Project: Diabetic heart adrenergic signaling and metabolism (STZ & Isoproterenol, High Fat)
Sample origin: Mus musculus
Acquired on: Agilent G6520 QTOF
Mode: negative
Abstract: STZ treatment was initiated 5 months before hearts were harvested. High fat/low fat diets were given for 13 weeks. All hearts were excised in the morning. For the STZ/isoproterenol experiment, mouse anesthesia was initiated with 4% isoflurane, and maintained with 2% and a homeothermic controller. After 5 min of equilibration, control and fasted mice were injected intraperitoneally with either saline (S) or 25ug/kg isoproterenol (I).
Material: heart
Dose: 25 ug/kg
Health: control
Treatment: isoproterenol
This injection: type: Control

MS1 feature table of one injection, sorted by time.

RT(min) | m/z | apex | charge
2.77 | 322.978 | 9.7e2 | -
2.77 | 159.090 | 7.9e2 | -
2.78 | 302.050 | 2.3e3 | -
2.78 | 200.045 | 1.2e3 | -
2.78 | 820.560 | 1.2e3 | 1
2.78 | 141.007 | 1.1e3 | -
2.78 | 157.113 | 8.8e2 | -
2.80 | 271.084 | 1.0e3 | -
2.80 | 641.528 | 8.3e2 | -
2.80 | 401.086 | 8.0e2 | -
2.82 | 888.508 | 1.3e3 | -
2.82 | 794.521 | 1.1e3 | -
2.83 | 244.052 | 2.7e3 | -
2.83 | 862.487 | 1.7e3 | -
2.83 | 579.228 | 9.7e2 | -
2.85 | 598.188 | 4.0e3 | -
2.85 | 600.198 | 2.5e3 | 1
2.85 | 640.170 | 2.1e3 | 1
2.85 | 887.527 | 1.2e3 | -
2.85 | 552.286 | 1.1e3 | 1
2.85 | 604.195 | 1.1e3 | 3
2.85 | 656.138 | 9.6e2 | -
2.87 | 329.232 | 2.1e3 | 1
2.87 | 331.250 | 1.2e3 | -
2.87 | 864.486 | 9.2e2 | -
2.88 | 578.229 | 3.0e3 | -
2.88 | 1087.479 | 1.2e3 | 1
2.88 | 266.077 | 1.2e3 | -
2.90 | 326.094 | 1.8e3 | -
2.90 | 214.036 | 1.8e3 | -
2.90 | 1047.517 | 1.6e3 | -
2.90 | 248.957 | 9.6e2 | -
2.92 | 968.457 | 3.2e3 | 1
2.92 | 253.078 | 2.8e3 | -
2.92 | 558.216 | 2.4e3 | -
2.92 | 606.256 | 2.1e3 | -
2.92 | 309.128 | 1.6e3 | -
2.92 | 987.548 | 1.6e3 | 1
2.93 | 479.163 | 3.9e3 | -
2.93 | 522.241 | 2.9e3 | 1
